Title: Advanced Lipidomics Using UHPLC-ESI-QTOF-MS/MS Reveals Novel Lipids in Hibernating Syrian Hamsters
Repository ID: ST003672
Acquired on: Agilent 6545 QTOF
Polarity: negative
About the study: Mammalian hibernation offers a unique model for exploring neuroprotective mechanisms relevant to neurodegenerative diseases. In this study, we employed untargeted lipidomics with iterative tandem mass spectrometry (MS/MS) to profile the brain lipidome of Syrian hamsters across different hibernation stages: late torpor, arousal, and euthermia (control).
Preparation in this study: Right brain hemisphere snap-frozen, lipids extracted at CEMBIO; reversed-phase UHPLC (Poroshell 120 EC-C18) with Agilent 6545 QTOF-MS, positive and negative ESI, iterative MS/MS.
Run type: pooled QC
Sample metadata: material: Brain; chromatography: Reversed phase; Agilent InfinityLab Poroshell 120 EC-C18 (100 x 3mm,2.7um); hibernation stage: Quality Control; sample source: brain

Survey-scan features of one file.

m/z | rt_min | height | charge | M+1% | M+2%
305.215 | 4.32 | 9.1e3 | 1 | 17 | -
339.199 | 4.32 | 8.5e3 | 1 | 25 | 8
419.263 | 4.32 | 7.9e3 | 1 | 29 | 7
423.310 | 4.32 | 7.5e3 | - | - | -
437.274 | 4.32 | 7.3e3 | 1 | 28 | 33
100.933 | 4.34 | 2.2e4 | - | - | -
459.326 | 4.37 | 9.7e3 | 1 | 46 | -
297.279 | 4.38 | 4.6e4 | 1 | 19 | 3
443.337 | 4.39 | 3.0e4 | 1 | 26 | 5
323.295 | 4.47 | 9.2e3 | 1 | 27 | -
361.311 | 4.55 | 7.7e3 | 1 | 23 | -
431.337 | 4.67 | 1.5e4 | 1 | 28 | 6
401.327 | 4.78 | 1.2e4 | 1 | 29 | 6
311.295 | 4.79 | 9.4e4 | 1 | 19 | 2
337.311 | 4.87 | 1.5e5 | 1 | 21 | 3
445.353 | 4.92 | 2.6e4 | 1 | 27 | 5
1063.027 | 5.02 | 1.3e4 | 2 | 111 | -
1074.017 | 5.02 | 8.1e3 | 2 | 113 | -
363.326 | 5.04 | 2.0e4 | 1 | 27 | 4
445.354 | 5.08 | 2.2e5 | 1 | 24 | 4
421.308 | 5.08 | 7.3e3 | 1 | 30 | 40
471.368 | 5.14 | 1.1e4 | 1 | 28 | 5
940.001 | 5.21 | 2.5e4 | - | - | -
325.311 | 5.25 | 1.1e4 | 1 | 22 | -
351.326 | 5.32 | 2.3e4 | 1 | 25 | 4
112.985 | 5.41 | 7.5e3 | - | - | -
928.470 | 5.41 | 6.8e3 | 2 | 93 | -
917.479 | 5.49 | 2.2e4 | 2 | 91 | -
958.481 | 5.50 | 7.3e3 | 2 | 93 | -
778.514 | 5.56 | 9.8e3 | 1 | 43 | 23
804.529 | 5.74 | 1.3e4 | 1 | 46 | 24
339.326 | 5.80 | 3.5e4 | 1 | 23 | 3
881.518 | 5.82 | 1.9e4 | 1 | 49 | 14
365.342 | 5.86 | 2.8e4 | 1 | 25 | 6
939.520 | 5.99 | 1.1e4 | 1 | 56 | 21
857.519 | 6.00 | 1.4e5 | 1 | 45 | 11
473.384 | 6.11 | 2.3e4 | 1 | 26 | 6
883.534 | 6.12 | 8.6e4 | 1 | 47 | 13
819.517 | 6.14 | 7.1e3 | 1 | 56 | 17
1544.867 | 6.16 | 1.4e4 | 1 | 83 | 39
